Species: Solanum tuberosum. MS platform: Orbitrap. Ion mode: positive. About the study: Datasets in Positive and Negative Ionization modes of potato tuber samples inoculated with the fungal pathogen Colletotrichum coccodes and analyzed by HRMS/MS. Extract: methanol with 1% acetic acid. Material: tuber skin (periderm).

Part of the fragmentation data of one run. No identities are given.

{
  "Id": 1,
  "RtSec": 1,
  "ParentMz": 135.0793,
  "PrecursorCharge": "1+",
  "MZ": [83.0247, 84.0325, 93.0453, 94.0531, 107.0858, 135.0792],
  "intensity": [3, 13, 100, 76, 3, 62]
}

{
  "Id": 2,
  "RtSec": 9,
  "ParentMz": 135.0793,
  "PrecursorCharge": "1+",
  "MZ": [83.0246, 84.0325, 93.0453, 94.0531, 107.0860, 135.0792],
  "intensity": [4, 13, 100, 78, 2, 63]
}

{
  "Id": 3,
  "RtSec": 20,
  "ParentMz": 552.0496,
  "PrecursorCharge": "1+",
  "MZ": [56.9655, 84.9601, 116.9860, 124.9907, 143.0013, 161.0118, 182.0812, 186.9914, 205.0017, 223.0121, 248.9898, 267.0016, 404.9957, 423.0072],
  "intensity": [17, 21, 19, 13, 46, 82, 12, 23, 47, 48, 32, 50, 32, 100]
}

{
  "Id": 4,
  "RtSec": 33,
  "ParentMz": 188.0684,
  "MZ": [53.0406, 54.0345, 55.9355, 84.0452, 86.0972, 131.9747, 142.1221, 170.0269, 188.0681],
  "intensity": [9, 9, 11, 30, 19, 18, 12, 15, 100]
}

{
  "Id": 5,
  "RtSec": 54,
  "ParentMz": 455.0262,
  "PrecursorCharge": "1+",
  "MZ": [117.0339, 135.0440, 145.0284, 163.0389, 164.0419, 234.9686, 252.9792, 302.9953, 317.0846, 319.0806, 330.9886, 335.0941, 363.0173, 409.0210],
  "intensity": [4, 13, 11, 100, 4, 8, 27, 5, 6, 5, 5, 9, 5, 22]
}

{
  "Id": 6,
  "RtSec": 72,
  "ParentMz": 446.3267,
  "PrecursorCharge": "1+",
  "MZ": [85.0290, 98.0969, 117.0340, 144.9225, 145.0284, 146.0318, 157.8770, 177.0546, 178.0580, 222.0778, 351.7808, 395.0880, 446.3261],
  "intensity": [1, 3, 1, 1, 9, 9, 1, 20, 25, 1, 1, 1, 100]
}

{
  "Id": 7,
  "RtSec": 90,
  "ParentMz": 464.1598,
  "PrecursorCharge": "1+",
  "MZ": [103.0549, 131.0495, 163.0757],
  "intensity": [11, 100, 52]
}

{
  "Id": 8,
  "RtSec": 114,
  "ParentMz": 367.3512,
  "MZ": [60.0025, 61.0719, 96.9998, 100.1126, 101.1159, 266.9023, 367.3515],
  "intensity": [4, 4, 4, 100, 38, 6, 83]
}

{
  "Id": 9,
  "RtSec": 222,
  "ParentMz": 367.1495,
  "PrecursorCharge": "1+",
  "MZ": [57.0078, 338.1079, 343.8820, 367.1496],
  "intensity": [1, 2, 2, 100]
}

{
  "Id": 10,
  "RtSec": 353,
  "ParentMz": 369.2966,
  "MZ": [243.9595, 369.2963],
  "intensity": [4, 100]
}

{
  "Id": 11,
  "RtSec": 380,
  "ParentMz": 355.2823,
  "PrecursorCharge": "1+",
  "MZ": [50.9277, 214.8732, 308.8999, 331.9157, 355.2813],
  "intensity": [6, 8, 32, 13, 100]
}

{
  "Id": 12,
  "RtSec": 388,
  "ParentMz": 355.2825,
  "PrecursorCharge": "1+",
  "MZ": [59.9585, 103.0762, 214.8736, 218.8685, 236.8784, 296.0850, 308.9003, 326.9110, 331.9169, 355.2823],
  "intensity": [2, 2, 3, 8, 3, 2, 20, 7, 11, 100]
}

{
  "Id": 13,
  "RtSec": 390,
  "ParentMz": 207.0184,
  "MZ": [73.0656, 115.9643, 116.9721, 133.9750, 184.0014],
  "intensity": [15, 100, 10, 51, 22]
}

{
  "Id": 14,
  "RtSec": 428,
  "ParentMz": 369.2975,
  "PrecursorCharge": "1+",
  "MZ": [198.1534, 369.2984],
  "intensity": [6, 100]
}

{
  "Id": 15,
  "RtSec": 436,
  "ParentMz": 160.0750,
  "MZ": [92.0379, 93.0456, 118.0406, 119.0483, 120.0562, 133.0640, 137.0589, 138.0666, 142.0869, 145.0509, 160.0752],
  "intensity": [12, 12, 6, 15, 100, 5, 7, 58, 9, 6, 45]
}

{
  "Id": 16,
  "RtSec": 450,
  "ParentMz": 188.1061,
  "MZ": [65.0269, 106.0532, 107.0610, 121.9668, 123.9648, 123.9823, 146.9981, 147.0668, 147.0794, 161.0829, 164.9916, 165.0087, 165.0780, 188.1066],
  "intensity": [18, 86, 30, 18, 25, 29, 14, 23, 60, 7, 13, 100, 9, 8]
}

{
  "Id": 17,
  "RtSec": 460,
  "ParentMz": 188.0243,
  "MZ": [65.0269, 66.0346, 106.0530, 107.0608, 120.0555, 121.9663, 123.9646, 123.9819, 146.9975, 147.0666, 147.0791, 161.0823, 165.0083, 165.0770],
  "intensity": [24, 5, 100, 34, 6, 17, 18, 25, 13, 20, 64, 5, 88, 6]
}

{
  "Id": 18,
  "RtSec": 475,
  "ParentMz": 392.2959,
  "MZ": [73.0290, 89.0604, 149.0236, 150.0266, 151.0968, 164.9673, 392.2950],
  "intensity": [7, 13, 10, 8, 11, 6, 100]
}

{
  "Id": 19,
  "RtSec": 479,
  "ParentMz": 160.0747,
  "MZ": [66.0345, 78.0345, 92.0375, 93.0453, 118.0402, 119.0481, 119.0608, 120.0560, 132.0557, 133.0638, 137.0582, 138.0664, 142.0867, 160.0747],
  "intensity": [5, 4, 10, 14, 4, 16, 4, 100, 5, 24, 6, 74, 4, 65]
}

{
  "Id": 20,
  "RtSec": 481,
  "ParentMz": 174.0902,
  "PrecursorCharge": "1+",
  "MZ": [52.0191, 65.0270, 92.0377, 106.0532, 107.0483, 111.0559, 132.0562, 133.0638, 147.0795, 159.0675, 174.0904],
  "intensity": [2, 12, 81, 15, 4, 2, 4, 57, 10, 2, 100]
}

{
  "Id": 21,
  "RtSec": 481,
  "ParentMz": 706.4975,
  "MZ": [57.0709, 95.0187, 188.2097, 327.0784, 383.1414, 420.2185, 439.2032, 495.2667, 496.2114, 506.3913, 551.3302, 572.8635, 607.3912, 663.4539],
  "intensity": [51, 4, 7, 35, 68, 7, 58, 100, 5, 5, 41, 6, 29, 86]
}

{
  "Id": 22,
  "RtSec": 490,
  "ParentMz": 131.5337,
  "MZ": [62.9299, 85.0767, 88.0048, 91.0296, 97.0100, 100.0217, 106.0152, 111.0282, 111.9685, 113.9639, 115.9643, 116.9722, 121.9664, 128.9509],
  "intensity": [7, 6, 78, 94, 100, 3, 11, 4, 4, 4, 25, 8, 6, 4]
}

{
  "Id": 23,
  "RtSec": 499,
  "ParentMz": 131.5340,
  "MZ": [62.9300, 78.9996, 85.0768, 88.0050, 89.9407, 91.0298, 97.0102, 106.0155, 107.9511, 111.0209, 115.9646, 116.9724, 121.9666, 128.9510],
  "intensity": [8, 3, 7, 86, 3, 91, 100, 9, 4, 5, 24, 9, 6, 3]
}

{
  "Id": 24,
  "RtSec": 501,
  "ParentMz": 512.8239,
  "MZ": [68.9425, 87.0449, 89.0605, 106.8788, 133.0862, 160.9370, 177.1123, 283.1746, 327.2021],
  "intensity": [3, 4, 100, 3, 41, 3, 11, 5, 57]
}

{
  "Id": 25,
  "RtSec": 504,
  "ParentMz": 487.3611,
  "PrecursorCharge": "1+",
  "MZ": [90.9773, 220.9345, 232.9280, 250.9400, 282.9060, 288.9235, 300.9164, 350.8935, 406.4448, 418.8774, 422.8022, 435.8402, 487.3611],
  "intensity": [56, 11, 2, 3, 4, 2, 4, 3, 1, 2, 2, 1, 100]
}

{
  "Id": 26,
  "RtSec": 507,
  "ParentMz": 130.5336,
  "MZ": [72.9379, 77.9994, 87.0047, 96.0099, 113.9640],
  "intensity": [3, 5, 100, 14, 29]
}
